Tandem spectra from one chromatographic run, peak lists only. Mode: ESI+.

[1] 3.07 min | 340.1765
133.0855 100
157.0834 57
178.1115 61
197.0103 46
225.0381 46
255.1359 52
257.0053 48
263.1710 67
320.2100 65
321.1716 48
321.2207 71
324.8992 75
329.0778 67
340.1753 53

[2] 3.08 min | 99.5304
90.5278 40
94.3682 6
99.5306 100

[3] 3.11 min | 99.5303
88.0233 100
90.5242 56
91.0262 51

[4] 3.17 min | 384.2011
90.0624 3
133.0707 3
134.0899 4
157.9884 3
188.1015 6
254.1513 5
283.1737 3
341.9762 4
359.2461 4
359.8741 4
373.2092 7
373.7109 6
381.7056 5
384.2048 100

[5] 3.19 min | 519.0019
312.9555 39
325.9084 51
330.9525 39
395.9909 32
422.1602 41
423.8708 33
433.9737 31
442.4847 58
444.8646 36
468.8806 40
480.5158 33
498.4944 100
498.9942 41
507.5012 100

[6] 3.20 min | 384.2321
89.0603 64
107.0703 4
133.0851 100
134.0880 9
135.0971 4
155.0996 13
164.1043 8
177.1111 64
178.1147 5
195.1204 3
199.1241 14
221.1367 15
265.1642 5
283.1743 6

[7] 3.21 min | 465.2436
89.0577 5
133.0848 8
177.1064 9
263.8777 5
335.6907 6
422.1774 6
449.2363 8
454.2589 9
454.7568 10
462.2381 22
462.7398 23
463.2465 17
463.7356 10
465.2483 100

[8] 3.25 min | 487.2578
133.0845 15
177.1129 7
194.1148 6
305.1481 6
380.0098 6
381.4158 6
444.6925 10
449.2487 7
476.2667 11
476.7748 15
484.2510 30
484.7528 25
485.2504 12
487.2608 100

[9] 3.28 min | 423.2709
89.0584 42
133.0846 65
177.1106 100
188.1028 24
199.0566 17
232.1378 19
254.1359 23
265.1562 19
277.0942 23
283.1662 18
403.2011 58
406.2396 19
417.2380 20
417.7318 23

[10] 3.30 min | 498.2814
89.0615 36
90.0596 39
133.0839 100
135.0909 45
235.0243 37
310.0934 37
314.8642 35
347.1320 40
418.0024 41
437.2336 38
482.9505 40
496.2063 38
496.3029 37
498.2871 47

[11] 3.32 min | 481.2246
189.0394 24
207.0512 22
251.0769 20
271.9206 11
277.0926 14
326.6559 10
414.1966 10
436.2256 27
447.2327 32
447.7461 23
450.2517 22
458.2223 100
458.7289 40
459.2260 20

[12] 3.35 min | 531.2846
169.0897 21
232.9262 24
247.1438 22
250.9103 27
368.8815 22
378.1464 22
393.2038 28
469.2513 25
488.2183 28
498.4940 27
506.2688 22
520.2876 28
520.8139 24
531.2847 100

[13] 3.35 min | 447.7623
89.0598 70
102.0673 6
131.0702 7
133.0854 100
155.0992 13
175.0962 5
177.1115 67
199.1228 11
221.1371 25
239.1483 6
243.1514 8
283.1727 11
309.1879 6
327.2006 9

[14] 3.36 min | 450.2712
89.0595 64
107.0706 6
131.0689 4
133.0851 100
146.0914 4
155.0990 12
164.1030 4
175.0969 9
177.1117 56
199.1239 9
221.1376 22
243.1517 5
283.1740 13
327.1996 4

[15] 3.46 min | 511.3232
89.0613 54
133.0848 100
144.0763 16
177.1119 52
210.1117 34
221.1388 36
232.1339 16
254.1479 38
262.1205 16
498.4843 34
502.8065 24
505.2919 90
505.7916 44
507.4942 29

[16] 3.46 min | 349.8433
89.0590 89
102.0634 39
133.0811 100
144.0717 51
146.0963 52
177.1097 83
204.8728 36
221.1433 36
271.1374 36
271.9941 37
283.1723 51
290.2259 46
330.8782 40
349.8429 79

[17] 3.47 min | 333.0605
124.8588 6
167.0718 41
213.0224 10
256.1631 23
263.1145 20
279.8630 16
287.1700 30
303.9095 35
309.0787 14
310.9072 19
312.9335 22
313.1740 17
331.2105 65
333.0581 100

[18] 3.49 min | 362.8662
89.0566 19
152.0600 26
174.0723 24
189.0417 25
207.0522 48
215.0568 19
218.0958 25
233.0694 100
240.1122 21
251.0835 33
262.1257 20
277.0958 38
284.1405 28
321.1203 19

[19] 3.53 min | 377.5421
89.0598 82
102.0684 21
131.0694 15
133.0862 100
134.0894 17
174.0719 15
177.1096 64
189.0473 23
196.0899 28
227.1059 17
233.0679 27
271.1317 13
277.0945 16
283.1739 18

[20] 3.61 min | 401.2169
87.0462 11
89.0593 100
102.0669 14
107.0719 11
131.0721 10
133.0843 83
134.0880 10
164.0978 14
175.0888 11
177.1116 76
221.1416 15
265.1657 9
283.1741 29
327.1985 10

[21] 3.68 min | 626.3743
124.0871 37
133.0861 100
177.1129 65
243.1513 27
272.8888 31
288.0261 25
327.2036 37
353.2187 26
380.1180 24
413.2311 25
485.3058 24
491.2927 27
555.6098 24
596.8525 35

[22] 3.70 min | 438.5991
89.0605 47
107.0711 13
115.0767 7
125.8278 7
131.0725 12
133.0853 100
155.0972 8
164.1039 8
177.1098 61
221.1373 31
283.1733 18
305.1581 6
327.2023 21
371.2340 9

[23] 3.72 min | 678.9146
89.0593 26
133.0840 100
155.1007 16
166.0853 11
175.0978 16
177.1110 97
179.1216 14
210.1139 13
221.1374 34
254.1392 15
295.6825 13
298.1621 12
393.2378 11
678.9114 23

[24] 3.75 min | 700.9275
89.0609 34
90.0631 13
107.0685 15
133.0850 100
177.1099 53
181.0441 13
210.1210 10
283.1746 10
309.1884 10
327.1947 9
354.2192 9
523.2678 11
699.4142 36
700.9257 19

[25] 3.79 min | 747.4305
89.0631 37
133.0848 83
175.0948 23
177.1110 100
221.1411 24
239.1529 17
254.1460 14
265.1625 24
276.1669 13
327.2017 15
744.4383 14
744.9573 30
745.4806 20
747.4343 28

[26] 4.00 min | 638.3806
89.0669 15
117.0934 18
133.0843 26
144.0758 14
177.1118 100
207.0487 15
221.1391 35
263.1326 15
327.1989 21
410.0496 15
465.8176 14
485.2993 16
627.0154 15
636.2291 15

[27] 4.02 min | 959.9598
169.1062 18
229.9271 19
576.1865 17
656.1763 17
689.3940 19
706.2501 17
734.7930 26
780.0500 19
789.7950 18
825.9771 19
867.3301 24
869.2791 17
929.9160 16
959.9698 100

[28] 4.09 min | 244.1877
173.1271 4
180.1743 5
181.1619 9
198.1877 8
207.1171 6
225.0548 2
225.9939 6
226.1798 100
227.1849 9
244.1844 5

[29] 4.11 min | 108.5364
79.0177 36
90.5266 70
90.9457 24
98.5121 100
98.8440 3
99.5304 59
100.0312 27
108.5341 30

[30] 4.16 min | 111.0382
74.9707 43
88.0210 100
90.9468 48
92.9418 62
97.0285 70
99.0159 75
99.0890 17
109.0382 88

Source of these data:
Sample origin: Homo sapiens
Mass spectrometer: maXis
Preparation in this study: Skin swabbed with moist swab (50% ethanol), extracted in ethanol-water 1:1, internal standards sulfadimethoxine and sulfachloropyridazine; reverse phase C18, ESI positive, maXis QTOF.
Material: facial skin swab
Extract: ethanol-water 1:1
Method: C18 reverse phase, ESI positive, maXis
Clinical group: healthy
Title: Shiseido skin samples
MassIVE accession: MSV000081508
